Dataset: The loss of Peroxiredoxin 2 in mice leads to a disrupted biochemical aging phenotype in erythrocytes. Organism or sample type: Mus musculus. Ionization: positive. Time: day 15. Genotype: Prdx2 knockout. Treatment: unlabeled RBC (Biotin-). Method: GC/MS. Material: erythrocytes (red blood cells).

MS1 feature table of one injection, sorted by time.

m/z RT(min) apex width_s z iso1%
72.3 13.33 1.1e5 3 - -
341.3 13.33 9.2e4 4 - -
135.2 13.33 7.8e4 3 - -
341.0 13.34 1.3e5 6 - -
209.1 13.35 1.5e5 8 1 23
340.6 13.35 9.8e4 2 - -
429.3 13.36 6.3e4 1 - -
273.2 13.37 1.5e5 1 1 29
133.1 13.37 1.2e5 7 - -
190.8 13.37 7.7e4 2 - -
72.4 13.37 1.6e5 2 - -
156.1 13.37 1.2e5 2 - -
186.1 13.37 9.9e4 1 - -
346.2 13.37 9.7e4 2 - -
117.1 13.37 9.0e4 2 - -
155.2 13.37 8.1e4 2 - -
296.3 13.37 6.9e4 1 1 23
359.2 13.37 6.8e4 1 - -
55.1 13.38 1.2e5 2 - -
548.3 13.38 9.6e4 1 1 38
132.2 13.38 9.2e4 2 - -
274.0 13.38 6.3e4 2 - -
131.2 13.38 6.3e4 2 - -
74.1 13.38 1.6e5 2 - -
299.2 13.38 1.2e5 3 - -
325.1 13.38 9.1e4 5 - -
205.4 13.38 8.6e4 2 - -
283.1 13.39 1.0e5 1 - -
206.2 13.41 1.1e5 3 - -
221.3 13.41 8.1e4 2 - -
77.0 13.42 8.0e4 2 - -
149.2 13.42 8.0e4 1 - -
193.0 13.43 1.0e5 4 - -
280.6 13.43 6.9e4 2 - -
325.1 13.43 7.0e4 3 - -
57.2 13.44 7.4e4 2 - -
220.9 13.44 1.1e5 2 - -
74.1 13.45 1.5e5 9 - -
267.2 13.45 6.9e4 2 - -
116.9 13.45 7.9e4 1 - -
148.1 13.45 9.3e4 4 - -
96.0 13.46 9.4e4 5 - -
119.3 13.46 6.6e4 1 - -
117.1 13.47 7.4e4 2 - -
282.1 13.48 1.3e5 7 - -
221.2 13.48 7.4e4 1 - -
59.1 13.48 7.3e4 1 - -
205.8 13.48 1.0e5 2 - -
131.0 13.48 6.5e4 4 - -
192.1 13.48 7.1e4 2 - -
193.9 13.48 6.3e4 2 - -
340.5 13.49 6.7e4 2 - -
342.3 13.49 6.5e4 2 - -
206.3 13.50 1.1e5 3 - -
248.8 13.50 6.9e4 1 - -
69.1 13.50 6.5e4 3 - -
283.1 13.50 7.8e4 2 - -
77.1 13.50 7.2e4 2 - -
205.4 13.51 6.5e4 3 - -
205.0 13.53 8.8e4 4 - -
267.1 13.53 9.4e4 3 - -
341.6 13.54 6.9e4 4 - -
93.0 13.54 6.9e4 5 - -
193.3 13.54 6.8e4 2 - -
283.2 13.56 7.2e4 2 - -
267.3 13.56 6.5e4 4 - -
205.3 13.57 7.9e4 2 - -
135.2 13.57 6.4e4 1 - -
192.1 13.58 6.7e4 3 - -
72.3 13.59 1.4e5 3 - -
251.2 13.59 6.5e4 2 - -
145.2 13.59 6.7e4 3 - -
221.2 13.60 9.6e4 2 - -
265.2 13.60 6.6e4 2 - -
355.1 13.60 6.7e4 2 - -
96.3 13.60 7.1e4 1 - -
146.3 13.61 1.0e5 2 - -
131.2 13.61 8.6e4 3 - -
206.3 13.61 2.2e5 3 - -
96.0 13.61 9.8e4 5 - -
204.1 13.62 1.1e5 2 - -
55.2 13.62 1.0e5 1 - -
69.0 13.62 7.0e4 3 - -
206.0 13.63 1.2e5 2 - -
193.1 13.63 1.1e5 7 - -
177.1 13.63 6.9e4 2 - -
283.2 13.64 9.1e4 2 1 27
149.0 13.64 8.3e4 2 - -
342.0 13.64 7.0e4 3 - -
249.2 13.65 7.6e4 1 1 22
325.0 13.66 8.1e4 1 - -
146.3 13.67 1.1e5 3 - -
327.0 13.67 9.3e4 1 - -
222.5 13.67 6.3e4 1 - -
133.1 13.68 1.4e5 4 - -
280.1 13.69 8.6e4 3 - -
145.2 13.69 7.1e4 2 - -
72.6 13.70 3.1e5 1 - -
221.0 13.70 9.4e4 2 - -
267.0 13.70 8.1e4 1 - -
